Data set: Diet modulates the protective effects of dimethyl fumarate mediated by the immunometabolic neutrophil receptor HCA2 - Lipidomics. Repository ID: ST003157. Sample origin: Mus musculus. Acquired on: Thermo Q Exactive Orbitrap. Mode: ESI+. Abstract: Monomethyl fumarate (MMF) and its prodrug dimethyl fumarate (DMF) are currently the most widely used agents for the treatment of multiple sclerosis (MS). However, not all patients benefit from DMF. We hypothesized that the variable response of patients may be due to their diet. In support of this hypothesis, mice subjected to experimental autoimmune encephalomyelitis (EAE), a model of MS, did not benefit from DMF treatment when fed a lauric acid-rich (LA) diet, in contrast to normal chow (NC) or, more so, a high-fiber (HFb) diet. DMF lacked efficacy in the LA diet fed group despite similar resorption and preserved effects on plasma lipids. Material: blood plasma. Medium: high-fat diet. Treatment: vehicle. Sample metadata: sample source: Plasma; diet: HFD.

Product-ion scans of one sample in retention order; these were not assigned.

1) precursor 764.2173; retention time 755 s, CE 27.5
strong (>30%): 184.0740
medium (5-30%): 185.0775
weak (<5%): 86.0966 186.0787 301.0616

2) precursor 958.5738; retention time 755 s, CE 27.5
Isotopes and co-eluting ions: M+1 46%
strong (>30%): 86.0970 91.9519 146.9827 222.0706 340.1635 392.2497 413.2721 600.8681 639.5323 763.5262 822.5748

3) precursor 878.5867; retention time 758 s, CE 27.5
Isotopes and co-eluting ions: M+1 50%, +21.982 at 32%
strong (>30%): 86.0967 91.9541 146.9824 627.5339 751.5209
medium (5-30%): 89.0279 314.2665 605.5516 810.6031

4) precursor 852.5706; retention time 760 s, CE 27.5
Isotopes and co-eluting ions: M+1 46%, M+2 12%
strong (>30%): 146.9822 184.0737 579.5349 601.5192 725.5109 784.5852
medium (5-30%): 86.0965 91.9485 91.9544
weak (<5%): 60.0362 121.0201 188.0078 352.7814 601.4325

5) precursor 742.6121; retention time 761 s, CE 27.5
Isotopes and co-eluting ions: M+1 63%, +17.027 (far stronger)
strong (>30%): 184.0740
medium (5-30%): 86.0967 91.9494
weak (<5%): 71.0859 85.1014 124.9007 156.9551 178.0977

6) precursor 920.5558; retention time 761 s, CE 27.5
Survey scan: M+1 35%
strong (>30%): 91.9515 146.9822 601.5151 725.5090
medium (5-30%): 86.0967 250.8656

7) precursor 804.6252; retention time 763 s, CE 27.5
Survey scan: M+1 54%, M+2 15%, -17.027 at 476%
strong (>30%): 184.0740
medium (5-30%): 86.0966
weak (<5%): 91.9519 146.9824 621.4875

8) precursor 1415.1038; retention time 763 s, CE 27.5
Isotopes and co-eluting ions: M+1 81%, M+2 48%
strong (>30%): 114.8858 146.9822 248.0608 308.3740 458.7113 639.5310 1378.0785

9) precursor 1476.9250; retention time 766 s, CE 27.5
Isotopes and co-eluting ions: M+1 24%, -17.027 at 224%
strong (>30%): 186.0767 204.0871 264.2690
medium (5-30%): 105.9204 126.0558 135.0449 138.0555 144.0656 149.8770 187.0802 205.0901 250.2550 265.2720 266.2770 290.0880 291.0932 302.7615 604.6038 936.1362

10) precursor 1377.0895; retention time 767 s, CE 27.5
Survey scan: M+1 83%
strong (>30%): 146.9822 579.5368 601.5181 725.5135
medium (5-30%): 784.5854 880.6511
weak (<5%): 95.0858 350.0357 443.6711 464.9154 554.4228 709.2025 871.5599 1166.8589

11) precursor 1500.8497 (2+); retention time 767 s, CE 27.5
strong (>30%): 1171.7898 1500.8563
medium (5-30%): 224.1751 250.4547 259.9996 323.0303 335.1616 860.4241 1482.8690

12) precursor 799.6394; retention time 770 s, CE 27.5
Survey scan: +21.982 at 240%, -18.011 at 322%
strong (>30%): 184.0740
medium (5-30%): 91.9524 185.0774
weak (<5%): 86.0966 167.9802 186.0779

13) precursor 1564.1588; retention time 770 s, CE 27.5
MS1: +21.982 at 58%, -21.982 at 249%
strong (>30%): 146.9822 184.0743 627.5347 751.5283 810.5958
medium (5-30%): 109.1011 168.3389 174.0103 246.0240 418.5344 460.5825 605.5552 952.9814 1309.6980

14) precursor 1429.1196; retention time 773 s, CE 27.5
strong (>30%): 146.9822 605.5524 627.5344 751.5272 810.6000
weak (<5%): 109.1018 467.2540

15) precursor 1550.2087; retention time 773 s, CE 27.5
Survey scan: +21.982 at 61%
strong (>30%): 184.0739
weak (<5%): 124.9999 762.6079 788.6241

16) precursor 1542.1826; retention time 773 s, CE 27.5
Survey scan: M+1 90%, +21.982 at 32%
strong (>30%): 184.0739
medium (5-30%): 124.9998
weak (<5%): 788.6140

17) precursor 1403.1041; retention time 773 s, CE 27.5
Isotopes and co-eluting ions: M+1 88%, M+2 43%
strong (>30%): 146.9823 601.5176 627.5345 725.5108
medium (5-30%): 125.1352 335.9366 579.5374 605.5484 751.5300 784.5818 810.6069 1219.0106
weak (<5%): 379.2940

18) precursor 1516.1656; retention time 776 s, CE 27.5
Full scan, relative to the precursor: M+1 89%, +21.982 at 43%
strong (>30%): 184.0739
medium (5-30%): 751.5234
weak (<5%): 113.8662 145.3488 195.4150 264.4229 309.6886 903.5399 1145.9674

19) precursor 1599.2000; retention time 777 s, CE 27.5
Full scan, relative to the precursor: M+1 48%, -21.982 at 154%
strong (>30%): 146.9823 184.0740 627.5347 628.5378 751.5272 810.6013
medium (5-30%): 198.0897 605.5519 606.5557 752.5302 811.6028
weak (<5%): 125.0004 467.2541 788.6240

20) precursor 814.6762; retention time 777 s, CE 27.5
strong (>30%): 184.0740
medium (5-30%): 185.0776
weak (<5%): 86.0967 186.0784

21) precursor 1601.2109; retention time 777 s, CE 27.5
strong (>30%): 184.0740
medium (5-30%): 146.9823 185.0777 627.5331 628.5386 629.5407 752.5301 753.5286 811.6024 812.6072
weak (<5%): 125.0003 198.0898 605.5573 606.5573 607.5617 751.5242 810.6102 813.6206

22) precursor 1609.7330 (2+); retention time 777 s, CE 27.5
strong (>30%): 627.5339 650.5856 751.5275 774.5807 810.6019 833.6528
medium (5-30%): 467.2607 605.5496 628.5402 651.5920 738.6751 752.5355 775.5848 811.6091 834.6447 1104.2239 1450.0488
weak (<5%): 280.8399 527.7242 647.1687

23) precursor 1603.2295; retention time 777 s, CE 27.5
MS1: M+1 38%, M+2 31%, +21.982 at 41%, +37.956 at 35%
strong (>30%): 184.0740
medium (5-30%): 146.9818 185.0777 627.5358
weak (<5%): 124.9997 167.3502 186.0776 198.0889 275.3497 333.9130 445.0021 628.5461 664.7431 748.7373 752.5369 810.6063 1046.1229

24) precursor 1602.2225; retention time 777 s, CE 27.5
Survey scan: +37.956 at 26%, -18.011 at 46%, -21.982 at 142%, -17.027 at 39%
strong (>30%): 184.0739
medium (5-30%): 146.9820 185.0773 627.5374 628.5393 629.5445
weak (<5%): 124.9998 606.5604 752.5339 753.5394 810.6016 811.6106 812.6144

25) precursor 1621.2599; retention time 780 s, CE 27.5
strong (>30%): 146.9822 627.5331 650.5870 651.5905 774.5807 775.5848
medium (5-30%): 184.0740 198.0893 605.5534 606.5538 628.5370 751.5277 752.5323 810.5988 811.6050 833.6531 834.6578
weak (<5%): 611.6042 776.5897 1128.6240 1598.1407

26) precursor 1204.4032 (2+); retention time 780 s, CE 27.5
strong (>30%): 605.5523 627.5344 751.5272 810.6014 811.6024
medium (5-30%): 606.5590 628.5377 752.5302
weak (<5%): 184.0738 198.0902 467.2589 753.5274 812.6139 2352.6167

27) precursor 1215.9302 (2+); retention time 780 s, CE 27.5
strong (>30%): 627.5346 650.5873 651.5908 751.5281 774.5805 810.6011 833.6511
medium (5-30%): 605.5539 606.5578 628.5347 752.5270 775.5892 811.6035 834.6624
weak (<5%): 198.0898 467.2544 610.5923 812.6233 1512.8685 2019.6016 2022.2081 2209.7896

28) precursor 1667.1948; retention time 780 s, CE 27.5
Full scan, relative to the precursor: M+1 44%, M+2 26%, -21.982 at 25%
strong (>30%): 146.9822 627.5351 628.5361 751.5262 752.5279 810.5974 811.6062
medium (5-30%): 165.5140 171.8980 198.0906 202.2441 267.4699 334.9440 353.0278 517.2651 588.2875 605.5564 606.5576 650.5992 657.4808 831.3795 1373.6626

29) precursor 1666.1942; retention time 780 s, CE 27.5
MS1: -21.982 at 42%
strong (>30%): 146.9821 627.5347 751.5270 810.5993
medium (5-30%): 198.0903 206.1522 466.4390 469.9862 605.5567 627.6275 640.9173 650.5944 693.7350 749.5118 775.5898 1240.9476
weak (<5%): 136.3547 149.8453 192.8789

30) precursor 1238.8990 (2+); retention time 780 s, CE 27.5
strong (>30%): 627.5339 751.5276 810.6007 811.6061
medium (5-30%): 198.0889 264.2692 605.5522 606.5549 628.5405 650.5875 752.5303 774.5762 833.6570 1032.2329 1176.1121 1571.0963
weak (<5%): 175.0379 229.6351 230.4723 467.2517 502.4996 539.1457

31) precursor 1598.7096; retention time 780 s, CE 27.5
strong (>30%): 146.9822 605.5524 627.5343 751.5267 810.6011
medium (5-30%): 184.0739 198.0896 467.2557 628.5378 752.5320 811.6096
weak (<5%): 606.5535

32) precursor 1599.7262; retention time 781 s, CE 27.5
strong (>30%): 146.9822 184.0739 627.5341 628.5372
medium (5-30%): 198.0897 605.5508 606.5560 751.5270 752.5302 810.6001 811.6034
weak (<5%): 125.0002 467.2575 629.5419 788.6262 812.6163

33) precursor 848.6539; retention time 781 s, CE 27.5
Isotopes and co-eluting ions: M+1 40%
strong (>30%): 184.0739
medium (5-30%): 86.0966 91.9503 146.9826 665.5489

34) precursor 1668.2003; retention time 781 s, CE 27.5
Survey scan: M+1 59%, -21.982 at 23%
strong (>30%): 146.9820 627.5324 628.5424 751.5289 752.5308 810.6064 811.6065
medium (5-30%): 151.4046 151.6064 156.5066 245.1989 293.7306 429.3344 594.5619 605.5633 606.5522 629.5400 650.5939 812.6114 833.6591 835.9154 1048.1819

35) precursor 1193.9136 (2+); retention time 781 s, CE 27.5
strong (>30%): 184.0737
medium (5-30%): 170.1958 176.4550 183.5277 204.0870 250.1896 300.2904 371.4911 593.0754 648.6321 681.1362 751.5304 810.6113 2046.9442

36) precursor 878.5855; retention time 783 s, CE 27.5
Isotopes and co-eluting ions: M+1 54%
strong (>30%): 86.0967 146.9823 627.5347 751.5279
medium (5-30%): 605.5527 810.6022
weak (<5%): 81.0700 91.9521 184.0740 467.2529

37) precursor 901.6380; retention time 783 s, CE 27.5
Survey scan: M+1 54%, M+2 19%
strong (>30%): 650.5874 774.5800
medium (5-30%): 86.0966 91.9539 146.9822 833.6545
weak (<5%): 86.0641 91.9477 184.0734

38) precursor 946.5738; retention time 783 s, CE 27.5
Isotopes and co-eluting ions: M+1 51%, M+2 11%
strong (>30%): 86.0968 146.9822 605.5531 627.5353 751.5288 810.5989
medium (5-30%): 91.9491 91.9549 467.2503 525.2193 532.2787 627.4410 681.2494 810.4437
weak (<5%): 154.8481 292.3664 363.0837

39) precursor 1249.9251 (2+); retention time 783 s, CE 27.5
strong (>30%): 627.5341 650.5864 751.5264 774.5810 810.6004 833.6591
medium (5-30%): 286.2286 298.6195 309.1252 348.0865 433.3201 605.5561 628.5389 651.5937 752.5333 775.5878 811.6074 834.6542 873.9451 1291.0270 2220.3928 2349.9021

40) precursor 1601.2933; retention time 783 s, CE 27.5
strong (>30%): 146.9823 184.0739
medium (5-30%): 185.0770 605.5533 627.5367 628.5370 629.5449 751.5314 752.5363 753.5386 810.6016 811.6039 812.6171 813.6038
weak (<5%): 198.0895 342.5322 443.9180 444.7680 606.5600 906.9185 1299.8580 1533.7317

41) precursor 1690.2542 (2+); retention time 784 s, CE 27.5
strong (>30%): 627.5347 650.5828 651.5909 774.5809 775.5875 810.6028 811.6090 833.6538 834.6624
medium (5-30%): 436.9555 607.9418 628.5440 679.9900 751.5276 752.5275 1200.8660 2110.7705

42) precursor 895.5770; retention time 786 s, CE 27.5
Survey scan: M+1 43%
strong (>30%): 86.0966 91.9519 146.9824 627.5355 751.5274 810.5971
medium (5-30%): 167.1393 173.8683 181.1159 182.9048 605.5501 818.4305

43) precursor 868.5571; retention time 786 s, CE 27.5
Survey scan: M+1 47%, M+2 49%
strong (>30%): 86.0970 146.9821 627.5329 751.5244
medium (5-30%): 66.0293 91.9486 91.9545 134.8446 139.0648 140.8274 184.0749 185.0782 605.5518 810.5963

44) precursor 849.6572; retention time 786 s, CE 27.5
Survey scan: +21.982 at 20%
strong (>30%): 184.0739
medium (5-30%): 86.0967 91.9485 162.9563 185.0771
weak (<5%): 91.9544 146.9819 519.5589 780.1144

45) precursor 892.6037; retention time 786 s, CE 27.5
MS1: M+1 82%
strong (>30%): 86.0967 146.9824 627.5353 751.5299
medium (5-30%): 90.9154 91.9493 91.9554 130.1458 184.0740 409.7690 426.9995 605.5505 651.5870 775.5759 810.5957

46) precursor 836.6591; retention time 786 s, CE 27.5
strong (>30%): 146.9822 184.0739
medium (5-30%): 86.0966 631.5690 653.5453 777.5405
weak (<5%): 91.9520 652.5916

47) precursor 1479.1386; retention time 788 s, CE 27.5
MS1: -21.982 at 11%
strong (>30%): 146.9823 627.5315 628.5330
medium (5-30%): 180.7901 278.2102 289.8834 605.5491 606.5557 751.5184 752.5302 810.6011 811.5950 1172.7827

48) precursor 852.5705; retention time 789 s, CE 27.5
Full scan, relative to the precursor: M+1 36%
strong (>30%): 184.0739
medium (5-30%): 86.0969 91.9503 146.9821 162.9565 185.0771 579.5355 601.5147 725.5086 784.5760
weak (<5%): 63.9937 82.8892 144.0038 344.8549 465.9500 775.0387 842.8398

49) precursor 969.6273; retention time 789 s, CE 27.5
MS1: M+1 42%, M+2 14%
strong (>30%): 86.0967 91.9529 650.5855 774.5713
medium (5-30%): 76.9109 134.8325 146.9824 577.1294

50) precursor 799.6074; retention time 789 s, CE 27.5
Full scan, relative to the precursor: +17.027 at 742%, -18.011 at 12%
strong (>30%): 184.0740
medium (5-30%): 68.9712 91.9541 185.0777 213.1706

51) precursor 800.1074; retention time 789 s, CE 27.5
strong (>30%): 184.0738
medium (5-30%): 91.9535
weak (<5%): 86.0966 89.9293 110.0010 180.2316 236.2794 269.0056 332.9337 716.2505

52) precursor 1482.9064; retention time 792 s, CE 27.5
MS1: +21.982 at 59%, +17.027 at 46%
strong (>30%): 186.0765 204.0874 262.2545
medium (5-30%): 126.0556 129.9436 138.0551 144.0663 146.9824 168.0663 290.0898 395.9613 426.0777 630.6180 796.0790 872.3678 942.6651

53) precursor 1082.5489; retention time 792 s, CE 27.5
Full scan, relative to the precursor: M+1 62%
strong (>30%): 86.0967 91.9491 91.9551 146.9826 173.0086 419.9138 465.2307 627.5311 751.5314 810.5954 1079.5710
medium (5-30%): 389.0918

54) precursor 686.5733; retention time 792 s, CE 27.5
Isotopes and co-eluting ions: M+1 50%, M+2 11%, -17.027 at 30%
strong (>30%): 91.9497 339.2900
medium (5-30%): 73.9480 170.9033 307.7845

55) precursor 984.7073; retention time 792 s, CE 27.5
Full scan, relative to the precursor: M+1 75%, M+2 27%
strong (>30%): 91.9532 625.5218
medium (5-30%): 98.9314 148.9227 160.0344 296.7838 333.0427 453.3064 658.9805 779.5855

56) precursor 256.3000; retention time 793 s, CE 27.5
strong (>30%): 256.3007
weak (<5%): 60.0812

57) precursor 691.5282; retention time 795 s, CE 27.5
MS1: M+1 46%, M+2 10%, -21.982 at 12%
strong (>30%): 691.5303
medium (5-30%): 91.9513 339.2929 353.2462 409.2735
weak (<5%): 56.0373 71.0573 131.9068 139.8927 293.2171 311.8180 384.8033

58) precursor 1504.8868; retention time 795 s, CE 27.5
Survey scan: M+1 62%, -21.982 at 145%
strong (>30%): 1197.8037
medium (5-30%): 139.3044 139.8219 146.0532 146.9827 181.9857 182.9403 220.1949 259.4092 407.9823 621.3721 1337.5118

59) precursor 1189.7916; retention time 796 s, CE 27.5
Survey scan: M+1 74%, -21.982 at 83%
strong (>30%): 91.9487 1189.7888
medium (5-30%): 91.9549 238.9048 432.6697 706.1947 864.3401

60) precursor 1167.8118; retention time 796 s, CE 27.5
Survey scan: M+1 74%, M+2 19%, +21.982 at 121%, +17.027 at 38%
strong (>30%): 91.9482 91.9546 186.0766 204.0875 622.6114 865.7771
medium (5-30%): 86.0566 86.1020 282.2824 290.3506 300.2902 314.7790 318.3016 595.7895 878.2681

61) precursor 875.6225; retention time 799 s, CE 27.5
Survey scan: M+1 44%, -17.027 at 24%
strong (>30%): 624.5710 748.5644
medium (5-30%): 86.0967 91.9499 146.9824 184.0742 624.4717 807.6412
weak (<5%): 84.9448 137.8451 172.0067 176.9118 259.3071 425.3170 526.0098 567.5701 623.2690 636.5240

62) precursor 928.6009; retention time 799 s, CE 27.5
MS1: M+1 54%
strong (>30%): 146.9822 677.5500 801.5447
medium (5-30%): 77.9855 86.0967 91.9490 91.9549 209.0495 369.3382 398.8518 466.9920 624.5140 655.5611 860.6081 872.4224

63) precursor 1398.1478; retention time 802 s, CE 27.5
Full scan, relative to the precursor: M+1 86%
strong (>30%): 146.9823 627.5353 751.5256 810.5944
medium (5-30%): 605.5469 1336.5803
